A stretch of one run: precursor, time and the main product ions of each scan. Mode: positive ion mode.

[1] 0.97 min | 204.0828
84.930 4
105.042 5
117.033 4
118.037 10
142.925 4
143.048 7
148.054 10
176.085 100
177.087 11
204.083 28

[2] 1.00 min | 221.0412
81.027 5
107.033 36
108.040 98
133.071 6
159.053 7
168.037 9
169.040 7
170.050 10
185.061 91
186.069 100
187.072 10
221.040 33

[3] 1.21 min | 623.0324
289.930 5
290.915 4
331.943 8
351.949 6
393.962 17
413.969 9
415.964 12
455.982 16
457.977 5
475.989 17
477.985 30
478.983 4
540.003 78
541.006 8
558.016 24
623.032 100

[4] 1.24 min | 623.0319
269.920 4
289.931 4
331.944 8
351.948 6
353.945 5
393.962 19
413.969 13
415.964 11
455.983 16
475.988 18
477.984 35
478.990 4
540.003 90
541.006 9
558.013 28
623.031 100

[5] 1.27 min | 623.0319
331.942 9
351.950 6
353.945 4
393.962 13
413.968 11
415.966 12
455.981 16
457.976 5
475.988 17
477.985 29
540.003 88
541.005 10
558.016 30
623.032 100

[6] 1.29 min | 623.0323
289.928 7
290.914 4
291.925 5
331.943 12
351.950 9
373.956 6
393.962 19
413.970 13
415.965 12
455.980 16
457.978 5
475.989 22
477.985 36
540.003 100
541.005 10
558.013 31
623.032 98

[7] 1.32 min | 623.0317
331.940 9
351.950 7
353.945 6
393.964 22
413.969 13
415.963 10
455.982 15
457.980 5
475.987 21
477.985 44
540.003 100
541.003 11
558.016 29
623.032 100

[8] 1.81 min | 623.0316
289.933 5
331.942 8
351.949 7
393.962 14
395.957 4
413.972 11
415.964 12
455.983 16
457.978 5
475.988 19
477.986 34
540.003 94
541.009 9
558.014 26
623.032 100

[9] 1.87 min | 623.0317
331.944 9
351.948 6
393.963 15
413.970 11
415.966 10
455.983 14
457.981 6
475.989 15
477.983 31
540.003 85
541.007 8
558.013 27
623.031 100

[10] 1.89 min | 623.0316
289.930 5
331.940 10
351.949 7
373.956 4
393.962 17
413.969 13
415.965 12
455.982 14
457.980 5
475.990 21
477.984 36
478.977 5
540.004 87
541.010 10
558.014 26
623.032 100

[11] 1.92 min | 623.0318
289.930 6
331.944 7
351.950 6
393.962 15
413.969 10
415.967 9
455.982 12
457.980 5
475.990 15
477.983 28
540.004 90
541.005 7
558.015 23
623.032 100

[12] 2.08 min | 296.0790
81.035 3
104.974 3
168.057 5
200.049 4
208.022 4
226.034 5
236.054 28
237.061 10
240.051 5
268.045 15
268.081 6
269.052 4
296.079 100

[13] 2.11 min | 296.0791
95.055 3
130.975 3
136.037 5
168.063 5
180.059 6
200.050 4
201.063 3
209.080 3
210.028 2
236.053 35
237.059 7
268.045 22
268.084 4
269.053 3
296.078 100

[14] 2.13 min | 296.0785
107.058 2
119.059 3
168.059 8
180.058 4
200.048 3
208.020 3
209.062 3
236.053 33
237.059 7
240.049 3
241.051 3
268.045 16
268.081 3
296.079 100

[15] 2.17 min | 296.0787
121.074 4
180.058 4
200.053 4
209.069 4
236.052 37
268.046 7
268.085 5
296.079 100

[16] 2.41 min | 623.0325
289.930 6
331.943 9
351.951 6
393.963 17
395.957 5
413.972 10
415.965 11
455.981 16
475.989 15
477.986 30
540.003 82
541.007 9
558.015 29
623.032 100

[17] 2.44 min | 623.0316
289.929 4
331.941 6
351.948 6
373.955 4
393.964 18
413.968 11
415.965 11
455.981 13
457.978 5
475.991 14
477.985 35
540.004 86
541.008 9
558.013 25
623.032 100

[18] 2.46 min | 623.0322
289.928 4
331.940 9
351.950 5
393.960 16
413.967 10
415.964 11
455.982 13
457.977 4
475.989 19
477.984 27
540.003 86
541.007 10
558.013 26
623.031 100

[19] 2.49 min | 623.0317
289.931 4
331.943 8
351.949 7
393.963 15
413.970 13
415.966 10
455.981 15
457.978 5
475.987 21
477.984 29
540.004 83
541.006 11
558.014 26
623.031 100

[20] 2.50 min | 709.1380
88.082 14
323.045 8
622.030 100
623.029 14

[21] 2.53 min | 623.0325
289.930 6
290.914 5
311.936 5
323.044 7
331.943 9
351.949 9
393.964 20
395.957 6
413.970 13
415.963 12
455.982 20
457.977 6
475.988 18
477.984 33
540.003 94
541.008 9
558.012 33
623.031 100

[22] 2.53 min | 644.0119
124.062 4
155.986 8
186.012 9
204.026 15
279.077 100
280.081 15
301.059 28
302.068 10
308.966 4
323.043 13
335.039 9
337.036 5
353.048 10
363.037 6
363.208 4
365.136 4
370.112 5
371.060 18
381.043 4
587.067 4
595.129 7
605.072 10
613.134 16
614.133 5
631.135 5
644.013 5

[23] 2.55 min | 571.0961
293.000 16
301.060 100
302.063 17
303.057 6

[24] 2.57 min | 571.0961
293.000 25
301.060 100
302.062 18
303.054 5
314.981 5

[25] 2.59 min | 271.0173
65.005 8
80.019 5
92.019 90
93.024 5
108.016 100
109.019 6
110.032 9
116.000 10
155.988 64
156.991 4

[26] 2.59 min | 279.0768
92.020 34
108.016 52
110.032 5
122.044 11
124.060 100
125.064 9
155.988 46
186.012 36
204.024 52
213.093 31
279.077 15

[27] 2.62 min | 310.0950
182.039 8
210.036 20
210.073 11
238.069 100
239.073 13
282.062 22
310.095 34

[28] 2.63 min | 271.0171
65.005 10
88.081 5
92.019 61
108.016 100
109.020 5
116.002 6
136.963 6
155.988 75
156.995 6
172.990 6

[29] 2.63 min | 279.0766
81.013 4
81.039 12
92.020 52
93.040 4
95.031 5
95.055 10
107.032 5
107.057 5
108.016 64
117.041 4
122.044 8
123.055 7
124.061 100
125.064 4
155.988 56
186.012 39
187.015 4
204.025 50
205.029 6
213.097 23
231.086 7
279.076 15

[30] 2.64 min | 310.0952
182.039 8
210.037 25
210.073 18
211.039 5
238.069 100
239.072 14
282.062 66
283.066 9
310.095 65

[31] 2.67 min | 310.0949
182.039 12
210.037 32
210.073 26
211.040 4
238.070 100
239.073 13
282.062 73
283.065 10
310.095 48

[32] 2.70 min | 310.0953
182.041 9
210.037 29
210.073 23
211.075 5
238.070 100
239.072 10
282.063 65
283.065 10
310.094 58

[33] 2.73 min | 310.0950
182.039 8
210.036 32
210.073 18
236.057 4
238.070 100
239.073 9
282.061 57
283.067 6
284.067 5
310.093 52

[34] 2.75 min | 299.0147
92.020 10
93.004 25
108.017 30
114.992 8
116.000 29
120.018 100
136.015 61
138.031 10
148.028 74
183.984 83
184.988 8
186.901 5
186.986 5
191.125 5
239.071 8

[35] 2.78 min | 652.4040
147.054 10
169.111 16
185.143 7
197.109 12
213.141 12
244.113 100
245.116 15
310.202 14
409.272 5
440.244 12

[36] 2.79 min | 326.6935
70.032 44
84.013 11
86.065 16
130.024 23
147.053 26
148.056 5
169.113 42
183.036 5
185.083 5
185.144 55
186.149 9
197.109 16
211.122 8
213.143 33
219.000 7
227.083 15
237.100 6
244.111 100
245.113 13
254.065 9
255.068 6
282.198 7
298.058 6
299.062 5
310.197 10

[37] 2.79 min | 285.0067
92.020 63
108.016 96
109.019 6
110.032 5
129.991 12
155.988 100
156.991 5

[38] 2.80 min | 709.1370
88.082 8
306.989 12
328.976 8
330.969 8
540.004 9
622.028 100
623.031 19

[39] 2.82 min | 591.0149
155.988 4
306.990 100
307.992 13
308.987 34

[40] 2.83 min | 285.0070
65.005 5
92.020 80
93.023 5
108.016 100
109.020 6
110.032 7
129.991 12
155.988 72

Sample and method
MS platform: impact HD
Run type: pooled QC
Project: Mount Pisgah Mushrooms 2019 Samples
